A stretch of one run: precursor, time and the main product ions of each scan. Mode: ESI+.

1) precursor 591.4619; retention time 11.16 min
strong (>30%): 589.442 591.460
medium (5-30%): 361.232 363.249 497.281 588.429
weak (<5%): 147.082 249.144 263.159 264.165 311.229 312.239 333.239 362.242 364.251 404.660 441.200 514.894

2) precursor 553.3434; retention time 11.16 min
strong (>30%): 327.227 497.279 498.282
medium (5-30%): 88.903 105.071 193.195 251.204 277.223 279.231 324.210 328.234 341.834 441.217 442.219 499.288 539.302 551.453 551.505

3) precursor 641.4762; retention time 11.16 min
strong (>30%): 361.233 639.458 641.476
medium (5-30%): 133.979 275.198 333.194 343.228 360.197 362.233 385.234 386.236 397.264 434.762 456.119 480.006 589.778 620.175 638.451

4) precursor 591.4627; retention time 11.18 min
strong (>30%): 589.445 591.465
medium (5-30%): 192.111 249.152 263.161 279.156 333.250 361.242 363.251 364.259 497.279 588.432
weak (<5%): 277.217 283.269 309.221 359.220 362.235 403.912

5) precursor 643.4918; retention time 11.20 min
strong (>30%): 641.480 643.493
medium (5-30%): 127.888 343.233 361.234 362.247 363.242 369.304 387.254 388.257 389.274 544.877 576.404 639.473 640.460
weak (<5%): 147.118 155.066 289.196

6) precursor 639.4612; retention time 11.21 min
strong (>30%): 226.953 361.231 637.441 637.534 639.462
medium (5-30%): 192.180 210.861 255.230 312.243 321.238 342.250 343.225 349.271 360.231 386.258 500.314 620.301 637.302

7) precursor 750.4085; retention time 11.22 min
strong (>30%): 709.378 710.381 711.377
medium (5-30%): 226.948 237.122 361.244 362.920 383.259 524.628 615.467 617.481 621.311 679.435 712.384 746.583 747.461 747.510 748.610

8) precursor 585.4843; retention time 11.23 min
strong (>30%): 158.966 585.484
medium (5-30%): 119.089 188.029 214.123 234.147 237.113 251.139 260.115 313.208 329.269 379.929 434.265 469.341 477.338 517.456 521.474 583.473

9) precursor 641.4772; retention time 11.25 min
strong (>30%): 361.237 641.475
medium (5-30%): 145.102 249.147 263.161 343.227 362.234 363.249 385.232 387.251 639.451 639.514
weak (<5%): 223.132 250.144 571.433 575.452 637.560 638.506

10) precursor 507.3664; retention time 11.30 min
strong (>30%): 505.425 507.365
medium (5-30%): 221.198 228.230 239.155 255.236 274.776 280.263 284.342 295.676 320.002 347.231 376.935 382.091 469.328 472.825 474.307 505.515

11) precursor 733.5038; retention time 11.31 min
strong (>30%): 733.502
medium (5-30%): 119.045 234.213 260.086 272.172 279.154 362.924 382.239 430.918 495.589 522.600 595.403 649.031 665.433 729.513 730.866 731.428 731.499

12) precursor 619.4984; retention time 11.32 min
strong (>30%): 617.476 619.502
medium (5-30%): 361.239 363.249 616.459
weak (<5%): 163.073 249.225 263.158 291.142 301.212 314.777 348.253 374.259 561.287 562.283 600.383 604.163 616.600

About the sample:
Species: Cyanobacteria
Mass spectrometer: maXis
Sample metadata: method: maXis instrument
Project: Cyanobacterial collection Plate31
MassIVE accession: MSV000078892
